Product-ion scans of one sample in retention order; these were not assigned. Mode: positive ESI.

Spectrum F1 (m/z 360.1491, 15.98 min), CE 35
325.0440 100
342.9872 77
324.3670 30
289.0966 20
307.1072 12
342.0300 10
276.8151 6
198.1050 6
127.0505 6
179.9911 6

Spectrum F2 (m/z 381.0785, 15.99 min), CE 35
362.9636 100
335.9639 22
336.9712 21
218.9723 21
345.0848 18
201.0888 12
319.0504 10
275.0296 7
247.0437 5

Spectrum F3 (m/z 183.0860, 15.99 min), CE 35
165.0188 100
146.9717 63
129.0323 12
141.9536 5

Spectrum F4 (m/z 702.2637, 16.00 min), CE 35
536.3777 100
448.1664 61
522.0711 47
684.4092 42
567.9424 41
405.8703 40
343.1351 35
493.4348 33
625.3096 20
334.4081 19

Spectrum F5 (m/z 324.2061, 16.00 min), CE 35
268.1655 100

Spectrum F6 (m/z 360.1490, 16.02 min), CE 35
324.9502 100
342.8979 61
289.0657 18
324.0167 14
342.2697 14
307.0064 9
180.0296 6
197.9931 6
127.0320 6
258.8602 5

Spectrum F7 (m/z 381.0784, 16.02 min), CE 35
363.0325 100
336.0516 59
337.0333 22
344.9650 15
275.1031 15
201.0692 15
218.9598 15
319.0717 11
334.9175 4

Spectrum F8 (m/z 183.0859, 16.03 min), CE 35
164.9832 100
146.9452 66
129.0119 12
141.9216 5
68.9147 4

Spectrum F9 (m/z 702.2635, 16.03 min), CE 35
567.8818 100
580.1347 42
512.3203 40
531.8138 40
405.9927 28
538.6313 18
494.1573 17
490.9572 10
511.1718 7

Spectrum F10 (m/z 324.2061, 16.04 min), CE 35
268.1636 100

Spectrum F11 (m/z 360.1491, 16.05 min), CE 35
324.8933 100
342.8359 65
324.1920 14
289.0466 14
342.0785 12
306.8429 12
162.8491 6
198.1600 6
127.0080 6
180.0368 5

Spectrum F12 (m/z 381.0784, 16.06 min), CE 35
362.9342 100
337.0781 27
335.9400 19
201.0422 16
345.0963 16
219.0833 16
319.0336 13
274.9334 7
246.9923 5
290.9937 4

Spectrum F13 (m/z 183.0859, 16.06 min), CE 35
164.9852 100
146.9787 64
128.9610 11
141.8775 5

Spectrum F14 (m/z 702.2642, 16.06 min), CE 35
568.0344 100
512.3265 38
526.1988 37
494.0682 29
255.2011 27
538.8436 24
621.4671 15
658.5511 13
544.4260 12
660.0832 11

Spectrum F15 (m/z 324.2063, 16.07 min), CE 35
268.1838 100

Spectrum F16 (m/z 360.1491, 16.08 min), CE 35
324.8344 100
342.9465 55
342.2841 21
288.8434 18
324.1354 11
306.8719 10
276.7323 7
198.0272 6
180.0943 5
258.9580 5

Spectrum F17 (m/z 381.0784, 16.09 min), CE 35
363.0993 100
336.0906 32
337.0651 29
201.0231 15
219.0273 15
345.1255 12
275.0270 12
319.0282 7

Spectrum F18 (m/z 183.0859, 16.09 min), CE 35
164.9844 100
146.9655 65
129.0534 12
141.8197 5
68.9628 4

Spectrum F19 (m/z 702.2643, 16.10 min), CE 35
567.9080 100
573.6414 61
581.6559 56
337.2182 43
536.3038 37
497.9536 22
511.4556 15
480.1482 10

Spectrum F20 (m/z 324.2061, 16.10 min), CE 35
268.1731 100

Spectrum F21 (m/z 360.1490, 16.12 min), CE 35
324.9401 100
343.0257 62
342.3154 21
324.2363 18
288.8289 18
306.8015 13
198.1243 7
180.0156 7
127.0469 5
258.8675 5

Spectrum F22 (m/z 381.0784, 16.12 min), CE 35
363.0162 100
337.0284 24
219.0108 15
201.0316 15
274.9505 12
336.0054 11
344.9768 11
319.0161 7
291.0630 6

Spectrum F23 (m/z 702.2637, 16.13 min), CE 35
568.0650 100
684.3133 50
536.2902 46
639.5858 35
535.2668 29
602.2654 23
338.0210 20
683.3900 9

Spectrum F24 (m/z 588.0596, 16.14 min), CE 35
427.0692 100
409.1027 69
306.9706 26
366.9572 26
397.1208 24
390.9957 16
277.0254 16
336.9250 12
570.8903 8
544.1155 5

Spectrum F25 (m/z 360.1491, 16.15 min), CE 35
324.8991 100
342.8287 72
289.1029 16
324.2151 15
306.9116 13
341.8990 9
127.0055 5
276.8951 5
162.8847 5
198.0985 5

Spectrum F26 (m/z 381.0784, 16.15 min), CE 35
363.0015 100
336.9791 36
336.0228 31
219.1017 21
201.0724 16
319.1353 11
275.0863 10
345.1193 9
362.3734 5

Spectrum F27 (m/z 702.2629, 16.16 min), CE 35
526.3174 100
411.2565 79
567.9755 74
287.3048 73
516.2666 53
573.2856 38
535.5803 29
521.4639 26

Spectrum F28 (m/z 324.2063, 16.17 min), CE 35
268.1636 100

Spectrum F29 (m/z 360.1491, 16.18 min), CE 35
324.8813 100
343.0226 70
289.0926 16
324.0742 15
342.3148 12
307.0201 10
198.0346 6
162.8964 6
258.9025 5
276.9103 5

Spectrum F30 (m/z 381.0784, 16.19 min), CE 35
363.0927 100
336.9693 29
336.0214 27
345.0721 20
200.9770 17
219.0326 15
275.0701 14
319.1479 13
335.1419 6
291.0746 4

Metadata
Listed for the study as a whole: Petroselinum crispum, blank sample
Acquired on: LTQ-FT (Thermo Fisher Scientific)
Sample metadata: cultivar: Paramount; treatment: cultivation shelf grown, 34S labeled; tissue: root; organism: Petroselinum crispum
Project: LC-MS analysis of parsley
